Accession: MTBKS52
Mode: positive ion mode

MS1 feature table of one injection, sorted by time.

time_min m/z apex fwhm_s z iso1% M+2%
11.19 111.520 2.7e1 5 - - -
11.19 117.963 1.1e1 4 - - -
11.19 102.506 6.1e0 4 - - -
11.20 112.965 1.1e1 6 - - -
11.20 506.244 7.8e0 4 - - -
11.22 117.958 1.2e1 11 - - -
11.23 128.952 3.4e1 14 - - -
11.23 112.961 1.1e1 6 - - -
11.23 601.255 1.0e1 4 - - -
11.23 137.960 9.1e0 6 - - -
11.23 334.146 6.1e0 3 - - -
11.24 580.275 2.5e1 7 - - -
11.24 241.883 1.7e1 8 - - -
11.24 145.955 1.1e1 7 - - -
11.25 141.958 4.0e1 3 - - -
11.25 110.016 3.1e1 4 - - -
11.25 115.967 2.5e1 16 - - -
11.25 102.014 7.1e0 5 - - -
11.26 1014.540 1.9e1 7 - - -
11.26 542.323 1.1e1 7 - - -
11.26 1028.283 9.1e0 6 - - -
11.27 1352.713 1.4e1 4 3 142 -
11.27 1358.407 1.3e1 5 - - -
11.27 100.014 1.2e1 5 - - -
11.27 149.017 8.1e0 3 - - -
11.28 1018.556 1.5e1 4 - - -
11.29 452.234 2.4e1 6 - - -
11.29 112.516 1.5e1 5 - - -
11.29 1353.376 1.3e1 6 - - -
11.29 1019.298 1.2e1 6 - - -
11.29 100.010 1.1e1 5 - - -
11.29 125.969 1.1e1 4 - - -
11.29 258.891 1.0e1 3 - - -
11.30 158.005 1.8e1 11 - - -
11.31 240.100 1.3e1 4 - - -
11.32 100.508 3.4e1 81 1 15 -
11.32 113.017 1.4e1 3 - - -
11.32 287.623 1.0e1 4 - - -
11.33 537.301 2.3e1 9 - - -
11.33 130.970 2.0e1 2 - - -
11.33 130.004 1.3e1 5 - - -
11.33 171.146 7.1e0 2 - - -
11.34 158.001 2.6e1 6 - - -
11.34 261.217 1.9e1 6 - - -
11.35 186.958 3.2e1 8 - - -
11.35 497.306 3.1e1 7 - - -
11.37 561.276 1.9e1 6 - - -
11.37 732.276 6.7e0 2 - - -
11.38 130.966 2.3e1 5 - - -
11.38 635.202 2.0e1 5 - - -
11.38 532.336 2.0e1 3 - - -
11.38 601.253 1.1e1 5 - - -
11.38 126.964 8.3e0 11 - - -
11.39 112.515 1.7e1 6 - - -
11.39 144.981 1.0e1 5 - - -
11.40 143.960 2.9e1 9 - - -
11.40 184.987 2.8e1 10 - - -
11.40 102.019 7.1e0 8 - - -
11.42 139.990 3.8e1 10 - - -
11.42 337.271 1.8e1 6 - - -
11.42 125.975 8.7e0 5 - - -
11.42 102.014 1.1e1 12 - - -
11.43 115.967 2.9e1 4 - - -
11.43 165.984 1.3e1 5 - - -
11.43 117.959 1.0e1 4 - - -
11.44 128.954 3.0e1 8 - - -
11.44 223.982 9.1e0 4 - - -
11.45 101.505 9.1e0 5 - - -
11.46 163.987 6.1e0 4 - - -
11.47 112.520 1.7e1 6 - - -
11.47 482.317 1.3e1 3 - - -
11.47 561.179 1.1e1 3 - - -
11.47 130.004 7.1e0 2 - - -
11.48 333.240 3.1e1 13 - - -
11.48 117.957 1.2e1 4 - - -
11.49 469.227 3.1e1 5 - - -
11.49 281.099 6.1e0 6 - - -
11.50 460.270 1.8e1 7 - - -
11.50 101.070 9.9e0 6 - - -
11.52 469.237 3.1e1 6 - - -
11.52 140.996 2.0e1 6 - - -
11.52 560.166 9.1e0 4 - - -
11.53 128.949 2.4e1 8 - - -
11.53 130.966 2.3e1 15 - - -
11.53 111.983 1.6e1 8 - - -
11.53 452.235 2.8e1 6 - - -
11.53 542.313 1.8e1 5 - - -
11.54 223.986 1.4e1 7 - - -
11.54 130.005 9.1e0 5 - - -
11.54 523.829 6.4e0 4 - - -
11.54 101.510 6.1e0 3 - - -
11.55 113.963 4.1e1 10 - - -
11.55 471.164 1.5e1 4 - - -
11.55 632.190 1.2e1 4 - - -
11.55 543.323 7.1e0 6 - - -
11.57 110.519 8.1e0 7 - - -
11.57 638.193 6.1e0 6 - - -
11.58 112.514 2.0e1 7 - - -
11.58 138.975 9.1e0 3 - - -
11.58 620.229 8.1e0 4 - - -
11.58 184.988 3.1e1 4 - - -
11.58 128.954 2.5e1 5 - - -
11.58 101.068 1.0e1 7 - - -
11.58 311.027 1.0e1 3 - - -
11.58 144.978 8.1e0 6 - - -
11.58 309.032 6.1e0 4 - - -
11.59 115.963 2.4e1 4 - - -
11.59 533.344 1.5e1 4 - - -
11.59 571.230 1.1e1 6 - - -
11.59 145.956 1.1e1 4 - - -
11.61 597.298 1.7e1 4 - - -
11.61 635.195 1.3e1 9 - - -
11.61 560.386 1.3e1 6 - - -
11.62 532.346 3.0e1 7 - - -
11.62 568.226 2.6e1 4 1 54 -
11.62 157.999 2.2e1 5 - - -
11.63 100.011 1.4e1 5 - - -
11.63 101.072 1.2e1 7 - - -
11.63 149.951 7.1e0 3 - - -
11.64 261.226 3.4e1 4 - - -
11.64 117.957 1.3e1 7 - - -
11.64 171.992 6.1e0 5 - - -
11.65 140.950 8.1e0 2 - - -
11.66 101.012 8.0e0 4 - - -
11.66 112.100 7.0e0 3 - - -
11.67 101.508 7.1e0 6 - - -
11.69 156.990 1.3e1 7 - - -
11.69 111.983 1.2e1 5 - - -
11.69 130.006 1.0e1 4 - - -
11.69 139.988 4.5e1 16 - - -
11.69 113.012 1.8e1 10 - - -
11.69 478.286 1.0e1 4 - - -
11.69 598.292 6.6e0 4 - - -
11.70 113.965 4.9e1 30 - - -
11.70 128.951 3.0e1 10 - - -
11.70 100.955 7.6e0 6 - - -
11.71 143.960 3.4e1 10 - - -
11.71 169.979 8.1e0 6 - - -
11.71 114.016 7.1e0 4 - - -
11.72 186.963 4.0e1 7 - - -
11.72 112.954 9.1e0 6 - - -
11.74 112.959 1.2e1 4 - - -
11.75 111.519 3.3e1 6 - - -
11.75 112.518 1.7e1 10 - - -
11.75 110.524 6.3e0 5 - - -
11.76 186.957 2.6e1 5 - - -
11.76 260.888 6.1e0 3 - - -
11.77 279.227 4.4e1 3 - - -
11.77 130.968 3.1e1 6 - - -
11.77 169.977 1.5e1 5 - - -
11.77 113.017 1.4e1 3 - - -
11.78 522.279 4.4e1 10 - - -
11.80 1103.053 1.7e1 3 1 88 -
11.80 144.976 1.2e1 5 - - -
11.83 1102.778 1.2e1 5 - - -
11.83 280.238 8.1e0 4 - - -
11.84 522.284 3.3e1 4 1 30 -
11.85 128.952 3.0e1 3 - - -
11.85 102.015 7.1e0 7 - - -
11.85 101.505 6.4e0 7 - - -
11.86 100.959 7.1e0 2 - - -
11.86 149.020 6.1e0 5 - - -
11.86 115.963 2.6e1 9 - - -
11.86 507.265 1.0e1 10 - - -
11.86 490.266 9.1e0 5 - - -
11.87 125.967 9.4e0 5 - - -
11.88 145.957 1.2e1 4 - - -
11.88 137.959 8.1e0 7 - - -
11.89 496.334 4.2e1 9 - - -
11.89 101.072 1.2e1 10 - - -
11.90 130.967 2.5e1 23 - - -
11.90 113.015 2.0e1 11 - - -
11.91 140.995 2.5e1 15 - - -
11.91 241.884 2.1e1 7 - - -
11.91 143.960 3.4e1 9 - - -
11.92 102.507 6.1e0 4 - - -
11.93 128.951 2.4e1 4 - - -
11.94 165.985 1.9e1 4 - - -
11.94 660.487 1.7e1 3 - - -
11.94 114.009 7.1e0 3 - - -
11.95 100.012 1.2e1 8 - - -
11.96 159.966 1.2e1 5 - - -
11.96 109.521 6.1e0 4 - - -
11.97 100.509 4.3e1 31 - - -
11.97 142.985 1.2e1 4 - - -
11.97 114.016 9.1e0 9 - - -
11.97 128.949 2.5e1 3 - - -
11.97 117.958 1.3e1 5 - - -
11.97 577.378 1.2e1 5 - - -
11.98 616.457 2.6e1 3 - - -
11.99 433.234 1.1e1 5 - - -
11.99 349.286 1.0e1 4 - - -
11.99 110.515 6.1e0 6 - - -
12.00 101.069 1.1e1 9 - - -
12.00 499.417 8.1e0 3 - - -
12.01 572.429 3.2e1 3 - - -
12.01 125.961 1.0e1 6 - - -
12.02 139.989 4.7e1 18 - - -
12.02 115.965 2.9e1 7 - - -
12.02 542.426 1.7e1 7 - - -
12.02 394.352 1.1e1 5 - - -
12.02 138.979 1.0e1 6 - - -
12.02 159.971 8.1e0 7 - - -
12.02 142.993 1.3e1 7 - - -
12.02 556.415 1.2e1 5 - - -
12.02 117.959 1.1e1 4 - - -
12.02 482.381 8.1e0 5 - - -
12.03 337.291 1.4e1 4 - - -
12.03 114.976 7.1e0 2 - - -
12.04 459.325 1.3e1 6 - - -
12.05 141.969 4.9e1 7 - - -
12.05 489.339 3.9e1 4 - - -
12.05 498.400 3.6e1 3 - - -
12.05 143.964 3.0e1 5 - - -
12.05 441.359 2.8e1 4 - - -
12.05 101.007 1.1e1 6 - - -
12.07 313.241 4.7e1 5 - - -
12.07 322.292 2.6e1 3 - - -
12.07 128.953 2.6e1 15 - - -
12.08 468.383 4.2e1 7 - - -
12.08 184.989 3.2e1 10 - - -
12.08 467.359 2.4e1 7 - - -
12.08 425.363 1.6e1 6 - - -
12.08 336.298 5.0e1 8 - - -
12.08 186.966 3.6e1 7 - - -
12.08 313.897 1.0e1 3 - - -
12.09 139.986 5.1e1 5 - - -
12.09 110.018 3.7e1 17 - - -
12.09 137.966 1.2e1 4 - - -
12.09 151.094 7.1e0 4 - - -
12.09 145.924 6.1e0 6 - - -
12.12 371.287 3.0e1 3 - - -
12.12 145.953 1.9e1 16 - - -
12.13 415.299 3.3e1 10 - - -
12.13 111.984 1.1e1 5 - - -
12.13 112.094 8.1e0 3 - - -
12.13 542.412 7.1e0 3 - - -
12.14 101.507 1.1e1 4 - - -
12.14 130.005 9.1e0 12 - - -
12.14 114.018 7.1e0 5 - - -
12.17 579.284 3.3e1 6 1 43 -
12.18 184.986 3.5e1 13 - - -
12.18 115.967 3.4e1 10 - - -
12.18 143.957 2.7e1 7 - - -
12.19 394.347 2.1e1 4 - - -
12.20 277.180 3.6e1 7 - - -
12.20 262.147 1.6e1 5 - - -
12.21 223.992 1.7e1 5 - - -
12.21 100.011 1.2e1 9 - - -
12.21 163.990 7.1e0 8 - - -
12.22 305.279 1.0e1 5 - - -
12.22 153.952 9.1e0 6 - - -
12.22 159.963 7.1e0 4 - - -
12.22 303.889 6.9e0 6 - - -
12.23 415.309 1.6e1 5 - - -
12.23 111.980 1.5e1 2 - - -
12.23 110.522 8.0e0 2 - - -
12.24 182.967 2.6e1 7 - - -
12.24 140.996 2.1e1 4 - - -
12.24 394.343 1.4e1 5 - - -
12.25 115.963 2.4e1 7 - - -
12.25 112.516 2.3e1 30 - - -
12.25 472.356 9.1e0 5 - - -
12.26 158.002 2.4e1 12 - - -
12.26 117.962 1.3e1 6 - - -
12.26 139.019 1.1e1 4 - - -
12.27 113.963 4.3e1 4 - - -
12.28 102.021 7.1e0 3 - - -
12.29 113.015 2.3e1 16 - - -
12.29 130.010 1.4e1 7 - - -
12.29 101.009 8.7e0 2 - - -
12.29 484.378 7.1e0 4 - - -
12.30 139.986 4.4e1 5 - - -
12.30 241.885 2.4e1 6 - - -
12.30 159.960 8.1e0 5 - - -
12.30 140.994 3.0e1 8 - - -
12.30 415.299 1.6e1 5 - - -
12.30 100.009 1.4e1 5 - - -
12.30 440.367 9.0e0 5 - - -
12.31 100.955 7.2e0 4 - - -
12.32 186.964 3.9e1 6 - - -
12.33 243.887 1.7e1 6 - - -
12.33 165.990 1.5e1 7 - - -
12.35 137.962 1.4e1 13 - - -
12.35 178.987 1.0e1 7 - - -
12.35 143.963 4.5e1 6 - - -
12.35 113.965 3.9e1 10 - - -
12.35 128.952 2.7e1 8 - - -
12.36 125.964 9.1e0 3 - - -
12.36 112.955 9.1e0 6 - - -
12.36 111.982 8.9e0 3 - - -
12.36 415.216 8.9e0 4 - - -
12.38 182.964 3.3e1 5 - - -
12.38 115.965 2.9e1 20 - - -
12.39 139.024 9.1e0 4 - - -
12.40 182.971 3.3e1 12 - - -
12.41 158.002 1.9e1 7 - - -
12.43 110.514 6.1e0 5 - - -
12.44 102.018 6.5e0 4 - - -
12.45 141.964 5.2e1 7 - - -
12.46 137.965 1.5e1 4 - - -
12.47 140.951 1.0e1 7 - - -
12.47 468.401 8.1e0 6 - - -
12.50 100.015 1.1e1 7 - - -
12.51 223.989 1.7e1 4 - - -
12.51 424.360 8.1e0 8 - - -
12.51 165.991 2.2e1 6 - - -
12.51 186.983 2.0e1 6 - - -
12.51 117.957 1.2e1 12 - - -
12.51 313.907 1.0e1 3 - - -
12.53 140.993 2.8e1 8 - - -
12.53 480.311 2.4e1 3 - - -
12.53 110.020 2.4e1 4 - - -
12.53 145.954 2.0e1 5 - - -
12.53 556.429 1.6e1 7 - - -
12.53 128.953 1.5e1 3 - - -
12.54 156.994 1.9e1 3 - - -
12.54 101.008 1.0e1 2 - - -
12.56 112.962 9.0e0 5 - - -
12.57 158.005 1.9e1 10 - - -
12.57 111.979 1.4e1 3 - - -
12.57 512.408 1.4e1 5 - - -
12.57 146.974 6.1e0 4 - - -
12.58 158.965 4.2e1 11 - - -
12.58 130.965 1.6e1 11 - - -
12.58 144.982 1.4e1 3 - - -
12.59 141.000 2.8e1 5 - - -
12.60 143.962 4.3e1 11 - - -
12.61 313.904 9.5e0 4 - - -
12.61 110.517 7.1e0 6 - - -
12.62 111.520 4.4e1 65 - - -
12.62 149.024 3.7e1 5 - - -
12.62 137.966 1.5e1 4 - - -
12.63 165.984 1.8e1 4 - - -
12.64 111.985 1.2e1 4 - - -
12.64 156.984 8.1e0 3 - - -
12.65 512.414 1.8e1 9 - - -
12.67 113.964 3.3e1 7 - - -
12.67 145.951 1.8e1 3 - - -
12.68 223.987 2.1e1 3 - - -
12.68 256.918 1.3e1 4 - - -
12.68 156.992 1.2e1 4 - - -
12.68 130.009 1.0e1 6 - - -
12.68 114.012 8.0e0 7 - - -
12.68 184.986 4.9e1 35 - - -
12.68 125.960 9.1e0 6 - - -
12.68 161.969 8.1e0 4 - - -
12.68 112.088 7.6e0 7 - - -
12.70 154.986 1.6e1 4 - - -
12.70 401.310 7.1e0 3 - - -
12.71 182.965 3.3e1 5 - - -
12.71 153.972 1.3e1 4 - - -
12.72 125.960 9.1e0 6 - - -
12.73 113.966 4.2e1 9 - - -
12.73 149.944 6.8e0 2 - - -
12.73 101.012 6.1e0 3 - - -
12.73 128.950 2.5e1 5 - - -
12.74 429.321 3.4e1 4 - - -
12.76 113.015 3.0e1 25 - - -
12.76 241.880 2.3e1 7 - - -
12.76 126.962 7.1e0 5 - - -
12.76 167.984 6.1e0 5 - - -
12.77 140.959 1.7e1 6 - - -
12.77 139.029 6.1e0 4 - - -
12.78 313.897 9.5e0 7 - - -
12.78 102.506 6.1e0 4 - - -
12.79 141.960 5.1e1 6 - - -
12.79 158.961 4.6e1 11 - - -
12.79 468.387 1.8e1 4 - - -
12.79 430.321 1.1e1 5 - - -
12.79 140.996 3.4e1 18 - - -
12.79 128.949 1.9e1 8 - - -
12.79 114.017 9.1e0 4 - - -
12.79 561.409 9.1e0 4 - - -
12.79 182.186 7.1e0 7 - - -
12.80 243.891 2.5e1 8 - - -
12.80 101.507 1.2e1 5 - - -
12.81 117.963 1.6e1 11 - - -
12.82 424.357 1.7e1 6 - - -
12.83 158.964 3.8e1 3 - - -
12.83 113.964 3.3e1 20 - - -
12.83 284.911 1.2e1 4 - - -
12.84 408.365 1.7e1 5 - - -
12.84 407.334 1.4e1 7 - - -
12.84 110.517 6.1e0 3 - - -
12.85 154.977 2.4e1 7 - - -
12.85 145.955 1.9e1 4 - - -
12.85 138.978 1.1e1 4 - - -
12.85 114.014 8.1e0 2 - - -
12.85 452.394 6.7e0 5 - - -
12.86 157.999 1.6e1 5 - - -
12.87 110.018 3.2e1 46 - - -
12.87 169.980 7.1e0 3 - - -
12.88 100.011 1.5e1 17 - - -
12.88 491.272 1.5e1 3 - - -
12.88 213.889 7.1e0 6 - - -
12.89 101.011 1.3e1 4 - - -
12.89 182.191 6.1e0 4 - - -
12.90 144.982 1.0e1 4 - - -
12.90 149.017 8.1e0 6 - - -
